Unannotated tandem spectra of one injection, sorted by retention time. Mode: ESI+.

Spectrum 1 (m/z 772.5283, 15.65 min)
83.052 11
265.158 6
275.144 8
293.153 100
294.156 21
311.164 15
381.202 8
393.203 36
394.210 5
411.213 5

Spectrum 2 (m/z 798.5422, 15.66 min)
83.051 10
265.158 7
275.142 6
293.153 100
294.156 22
295.159 3
311.163 19
312.167 4
381.204 10
393.205 41
394.208 11
411.217 7
481.258 4
675.462 3

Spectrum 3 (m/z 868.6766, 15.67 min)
115.076 3
117.090 7
175.133 7
233.173 4
688.624 20
689.625 6
706.633 100
707.637 47
708.643 10
868.686 8

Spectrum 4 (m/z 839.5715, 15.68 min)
99.084 6
101.098 5
117.092 23
139.077 5
173.126 6
175.131 28
233.175 15
234.181 5
255.116 6
255.159 14
265.150 5
271.114 7
272.186 8
275.154 7
293.155 50
294.160 5
349.123 5
393.210 19
563.007 5
578.388 5
662.610 19
675.514 8
678.598 17
680.620 52
681.612 5
681.658 6
837.626 13
839.570 100

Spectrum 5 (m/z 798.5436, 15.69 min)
83.051 10
265.158 5
275.141 7
293.153 100
294.156 23
311.163 18
312.165 3
375.197 3
381.205 9
393.205 39
394.210 10
411.214 8
481.257 3
675.460 3

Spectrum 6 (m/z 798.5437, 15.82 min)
83.051 12
265.158 6
275.142 7
293.154 100
294.156 21
311.163 17
312.167 4
381.205 9
393.206 33
394.209 10
411.216 6

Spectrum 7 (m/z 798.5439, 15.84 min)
83.051 11
265.157 6
275.142 6
293.153 100
294.156 21
311.164 17
312.166 4
381.205 10
393.206 37
394.208 10
411.215 6
481.258 4
675.463 3

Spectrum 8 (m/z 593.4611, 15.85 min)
93.072 17
95.086 22
107.086 17
109.101 27
121.101 16
123.120 32
125.029 15
135.119 19
137.131 18
147.116 19
149.131 28
159.115 15
161.133 19
163.147 18
175.147 27
177.162 21
189.160 17
191.176 39
201.164 16
217.195 19
279.170 38
280.172 15
393.349 15
395.366 18
409.378 19
423.363 100
424.362 15
439.358 21

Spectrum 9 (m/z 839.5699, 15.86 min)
280.262 5
293.154 3
660.589 14
661.593 4
678.603 100
679.604 41
680.615 6
839.578 11

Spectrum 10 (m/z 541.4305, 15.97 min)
95.087 4
109.102 5
111.081 6
161.133 3
163.147 3
175.148 4
177.162 4
191.178 3
205.195 11
247.203 3
315.267 8
385.346 100
386.348 31
387.351 4
393.351 4
423.362 27
424.363 6
483.383 11
523.411 3

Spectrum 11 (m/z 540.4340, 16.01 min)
95.087 4
109.101 5
111.081 6
123.115 4
133.102 4
135.120 4
147.119 3
149.132 6
161.131 8
163.148 3
175.147 4
177.166 6
179.143 4
189.163 8
191.177 7
203.180 10
205.194 13
217.193 6
219.212 4
271.241 6
385.345 100
386.348 32
387.351 3
393.348 19
394.354 4
405.349 4
411.360 4
423.356 5

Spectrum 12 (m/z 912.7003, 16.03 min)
714.638 16
715.640 9
732.650 100
733.653 48
734.655 10
894.700 13
895.699 7

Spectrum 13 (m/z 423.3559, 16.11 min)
95.086 49
109.100 54
121.102 34
123.118 59
125.132 24
135.117 42
137.131 25
147.117 24
149.130 39
155.070 39
159.113 31
161.133 59
163.147 56
173.131 49
175.147 31
177.162 37
189.164 41
191.143 26
191.178 30
201.163 25
203.146 32
215.185 25
217.194 52
229.193 23
231.213 25
281.223 26
405.348 100
407.365 30

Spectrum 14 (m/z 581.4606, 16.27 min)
95.088 13
109.101 15
121.101 9
123.115 8
127.112 8
135.115 10
147.116 9
149.131 14
161.132 8
163.147 7
175.148 8
177.163 21
187.148 7
189.163 20
191.179 29
201.162 9
203.178 25
215.178 7
217.193 7
221.192 9
311.272 8
329.283 23
341.279 7
393.349 18
407.366 12
409.351 9
411.361 100
412.364 19

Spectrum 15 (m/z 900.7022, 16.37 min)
702.634 13
703.645 6
720.651 100
721.652 54
722.657 10
882.698 15
883.701 7

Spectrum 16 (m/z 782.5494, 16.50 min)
83.051 15
183.116 4
191.143 6
267.173 6
277.157 64
278.161 14
279.172 4
295.167 100
296.171 22
297.145 5
313.178 22
314.182 5
365.209 12
366.215 4
377.209 15
378.216 4
383.221 48
384.221 15
395.219 24
396.229 7
483.277 4
559.409 3

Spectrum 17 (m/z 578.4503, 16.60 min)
95.086 6
105.072 4
107.087 5
109.102 7
121.101 6
123.116 8
135.116 11
137.133 11
147.116 5
149.132 11
161.132 5
163.148 6
175.147 14
177.126 5
177.163 6
189.163 9
191.144 7
191.178 19
193.157 11
203.178 6
217.194 14
229.194 4
231.210 18
285.255 4
405.351 4
423.362 100
424.363 34
425.371 7

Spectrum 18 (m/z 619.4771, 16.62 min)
95.089 9
109.101 11
121.066 12
123.117 10
135.117 8
147.115 7
149.132 9
159.115 8
161.133 8
175.147 7
177.162 13
189.165 9
191.179 10
203.175 7
209.041 9
217.156 11
217.193 8
231.210 12
279.169 7
341.281 15
397.380 14
405.348 28
423.362 100
424.369 21
543.427 9
561.431 23
562.428 7
619.482 8

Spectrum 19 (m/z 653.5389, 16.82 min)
190.123 3
192.137 7
207.065 7
225.074 67
236.126 3
243.084 26
262.104 17
263.108 4
264.121 100
265.125 14
280.116 27
281.119 6
282.131 60
283.135 10
355.210 21
392.240 5
394.256 15
395.260 3
467.335 11
506.385 4

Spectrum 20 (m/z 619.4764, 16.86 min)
95.087 12
97.104 7
109.099 11
121.101 7
123.115 11
133.099 8
135.116 8
145.099 9
149.128 10
161.130 8
161.135 10
163.146 7
175.147 17
191.181 9
193.158 8
205.158 7
217.191 8
219.208 8
229.194 7
231.211 8
341.280 16
397.381 13
405.350 12
410.377 7
423.360 100
424.368 15
561.426 9
619.471 18

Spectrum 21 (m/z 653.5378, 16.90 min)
190.122 4
192.137 9
225.075 16
236.127 3
262.106 3
264.122 100
265.124 17
282.132 72
283.134 12
337.199 4
394.256 14
395.259 3

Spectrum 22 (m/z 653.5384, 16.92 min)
190.122 3
192.137 8
225.074 17
243.083 3
264.121 100
265.125 15
280.116 4
282.131 63
283.135 13
337.197 3
355.210 4
394.254 14
467.333 4
506.387 4

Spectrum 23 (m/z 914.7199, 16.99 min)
716.653 18
717.656 9
734.664 100
735.667 52
736.671 11
752.673 4
896.716 13
897.715 8

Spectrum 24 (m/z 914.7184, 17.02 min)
716.653 18
717.657 8
734.665 100
735.667 44
736.670 10
896.713 11
897.718 7

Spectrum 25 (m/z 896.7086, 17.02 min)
716.652 17
717.657 8
734.662 100
735.668 52
736.670 11
896.713 12

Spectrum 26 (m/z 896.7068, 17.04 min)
716.655 17
717.654 6
734.664 100
735.667 52
736.670 12
896.717 13

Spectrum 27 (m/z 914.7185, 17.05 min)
716.654 20
717.658 9
734.665 100
735.667 45
736.670 10
896.716 12
897.717 6

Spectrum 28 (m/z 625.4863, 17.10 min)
95.085 23
109.101 57
117.088 25
121.103 38
123.117 36
147.117 62
149.130 47
161.131 53
163.148 51
173.131 40
175.148 41
177.164 53
181.085 37
189.163 38
191.175 48
203.180 45
205.194 22
217.191 35
219.211 22
395.366 47
396.374 22
409.380 100
410.380 42
423.360 61
424.363 30
425.372 37
427.393 41
625.486 44

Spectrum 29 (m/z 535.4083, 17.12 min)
95.086 17
109.101 14
121.101 14
133.100 11
135.115 10
145.102 12
147.116 31
149.132 11
159.114 12
161.134 12
163.146 11
173.131 13
175.148 17
187.149 11
189.161 15
201.162 15
217.193 12
227.183 16
269.224 18
297.219 30
395.366 88
396.365 24
405.349 30
409.275 14
423.359 100
424.366 24
507.423 12
535.411 46

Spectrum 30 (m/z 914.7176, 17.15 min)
716.654 18
717.658 8
734.663 100
735.667 47
736.671 9
896.715 12
897.716 6

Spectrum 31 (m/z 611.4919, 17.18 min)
93.072 30
95.088 71
107.087 30
109.101 68
121.100 41
123.117 49
135.117 36
149.131 42
161.132 34
163.147 55
173.131 38
177.162 53
181.124 34
189.160 28
191.177 77
192.179 29
203.175 37
205.156 29
217.191 56
393.350 32
395.362 51
397.343 53
405.346 26
409.379 97
410.383 34
411.359 61
423.359 44
437.374 100

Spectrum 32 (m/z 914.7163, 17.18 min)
716.652 15
717.657 8
734.662 100
735.666 50
736.669 9
896.714 11
897.721 7

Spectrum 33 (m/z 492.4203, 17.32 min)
171.013 5
313.176 4
457.378 7
474.419 3
475.306 4
475.399 100
476.400 49
477.402 20

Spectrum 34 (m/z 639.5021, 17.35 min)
95.086 34
107.084 28
109.104 35
121.101 16
121.105 22
123.117 19
145.103 18
147.120 13
149.136 37
159.117 16
161.132 28
163.148 13
173.135 19
175.148 40
177.158 29
189.161 20
191.177 69
203.180 14
205.191 29
219.212 17
231.213 17
395.360 30
397.371 14
409.379 100
410.384 23
423.352 46
441.373 31
602.485 37

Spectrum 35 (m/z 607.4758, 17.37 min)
95.086 8
97.101 6
107.085 13
109.100 11
121.101 9
123.116 9
133.099 7
147.117 5
149.132 7
161.131 5
163.148 7
175.146 13
177.162 8
187.146 13
189.163 45
190.166 8
191.179 6
201.163 7
203.179 6
217.194 12
283.240 8
311.272 7
325.287 13
397.341 5
407.365 100
408.369 33
409.380 7
411.358 7

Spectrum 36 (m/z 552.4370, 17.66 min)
95.087 4
109.102 7
121.102 4
123.116 3
135.117 5
137.094 4
149.132 4
159.115 4
161.129 8
163.146 4
175.145 7
177.162 12
189.162 3
203.142 8
205.157 13
205.193 4
229.193 8
247.203 15
315.266 25
316.266 4
395.369 4
405.352 6
423.359 100
424.364 31
425.367 6

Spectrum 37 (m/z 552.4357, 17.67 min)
95.086 4
109.102 6
123.116 3
135.116 3
149.130 3
161.130 5
163.146 4
173.131 4
175.146 6
177.163 11
189.126 4
189.163 4
203.141 6
205.157 13
205.195 3
219.208 4
229.193 9
247.204 14
315.265 21
316.270 5
395.365 3
405.351 5
423.360 100
424.363 40
425.367 5
552.444 4

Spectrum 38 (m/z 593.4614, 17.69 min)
95.085 6
109.101 11
121.101 5
123.116 5
135.115 5
149.131 6
161.130 6
163.145 6
173.134 5
175.147 8
177.161 13
189.164 6
201.163 4
203.141 8
205.158 13
217.192 5
219.210 6
229.194 16
247.203 16
315.266 23
379.332 4
395.364 13
397.345 6
405.347 5
409.379 11
423.360 100
424.364 16
439.393 6

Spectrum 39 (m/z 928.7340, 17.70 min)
730.668 22
731.670 10
748.678 100
749.681 50
750.684 11
910.729 8
911.732 6

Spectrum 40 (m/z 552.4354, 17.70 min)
95.086 4
109.102 7
123.117 4
149.131 3
161.132 7
163.148 4
173.130 3
175.148 7
177.162 8
203.141 7
205.157 12
219.209 4
229.193 17
230.198 3
241.192 5
247.204 12
297.217 4
315.267 16
316.270 4
395.364 3
405.350 6
423.360 100
424.361 38
425.367 5

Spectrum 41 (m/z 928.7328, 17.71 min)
730.668 19
731.666 8
748.678 100
749.682 51
750.682 13
910.728 13
911.731 6

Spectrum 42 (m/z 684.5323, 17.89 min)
149.060 11
169.050 6
177.053 6
195.065 8
197.081 4
221.043 26
223.059 5
239.054 100
240.058 12
241.069 65
242.071 4
257.065 44
258.067 4
295.115 19
297.132 33
313.126 56
314.134 7
315.142 39
351.177 8
369.186 12
409.383 5
425.251 45
426.255 10
427.268 20
481.312 7
537.375 16
538.385 5
539.398 4

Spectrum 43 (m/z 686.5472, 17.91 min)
151.075 5
169.048 12
169.085 3
195.064 9
197.079 8
221.043 12
223.059 8
239.053 24
240.059 3
241.069 100
242.073 13
257.064 12
259.078 7
295.116 8
297.131 60
298.135 10
313.125 19
314.130 5
315.142 64
316.146 12
425.253 14
426.252 5
427.267 35
428.272 8
537.374 6
538.380 3
539.393 11
540.397 3

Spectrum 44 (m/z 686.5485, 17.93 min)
151.076 5
169.049 12
179.071 3
195.064 7
197.080 9
221.043 7
223.059 8
239.053 13
241.070 100
242.073 12
257.065 3
259.080 11
295.115 4
297.132 44
298.136 8
313.126 12
315.142 50
316.144 7
371.205 6
425.252 6
427.268 31
428.270 6
483.328 3
539.395 6

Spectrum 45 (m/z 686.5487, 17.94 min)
151.075 3
169.049 10
179.071 3
195.064 6
197.080 7
221.043 7
223.059 9
239.053 8
241.070 100
242.074 13
257.062 3
259.080 20
295.119 4
297.132 27
313.123 6
315.142 35
316.146 4
371.206 9
425.253 4
427.268 22
428.271 7
483.329 9
537.380 3
539.392 6

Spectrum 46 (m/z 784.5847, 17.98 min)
207.102 4
235.096 5
246.153 3
261.075 5
279.085 31
280.087 5
297.096 100
298.098 16
336.144 39
337.146 16
353.160 85
354.162 19
355.161 5
392.206 14
393.209 6
409.221 15
410.218 12
411.220 6
465.283 15
466.285 6
483.295 9
522.340 8
523.343 6
595.421 31
596.422 12
651.483 4
707.542 7
708.546 5

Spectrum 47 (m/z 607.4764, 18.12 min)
95.086 10
109.103 10
123.116 8
135.115 8
137.131 8
139.076 17
147.117 8
149.131 9
161.134 9
163.147 10
177.164 10
191.178 8
197.190 6
217.193 12
229.194 12
301.286 8
311.272 11
313.287 7
329.281 11
383.366 95
384.367 11
393.351 24
394.352 7
409.381 35
410.388 16
411.360 100
411.412 6
412.363 18

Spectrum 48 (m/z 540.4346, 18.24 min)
95.087 10
151.148 4
177.163 4
203.142 5
205.156 10
207.209 10
282.288 5
299.304 4
300.305 3
303.267 22
304.270 4
393.349 4
397.382 5
411.361 100
412.362 35
413.364 6
538.538 10

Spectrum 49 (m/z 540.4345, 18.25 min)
95.086 11
109.101 5
123.118 4
137.132 3
151.150 4
161.129 6
175.148 4
177.163 7
203.142 5
205.159 8
207.210 11
235.205 3
282.284 6
283.280 3
299.302 6
300.306 4
303.267 23
304.269 6
393.350 6
411.361 100
412.364 33
413.367 5
538.541 8

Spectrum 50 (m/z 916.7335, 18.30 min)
718.669 21
719.672 9
736.680 100
737.684 53
738.686 11
898.731 13
899.732 6

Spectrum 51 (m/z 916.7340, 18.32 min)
718.668 18
719.673 8
736.680 100
737.683 52
738.685 12
898.732 13
899.733 7

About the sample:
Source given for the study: eudicotyledons
MS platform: Maxis II q-TOF
Preparation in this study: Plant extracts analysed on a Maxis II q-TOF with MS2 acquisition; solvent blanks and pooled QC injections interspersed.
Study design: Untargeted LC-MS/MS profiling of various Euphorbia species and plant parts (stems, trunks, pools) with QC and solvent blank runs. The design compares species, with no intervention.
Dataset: Various plant parts
MassIVE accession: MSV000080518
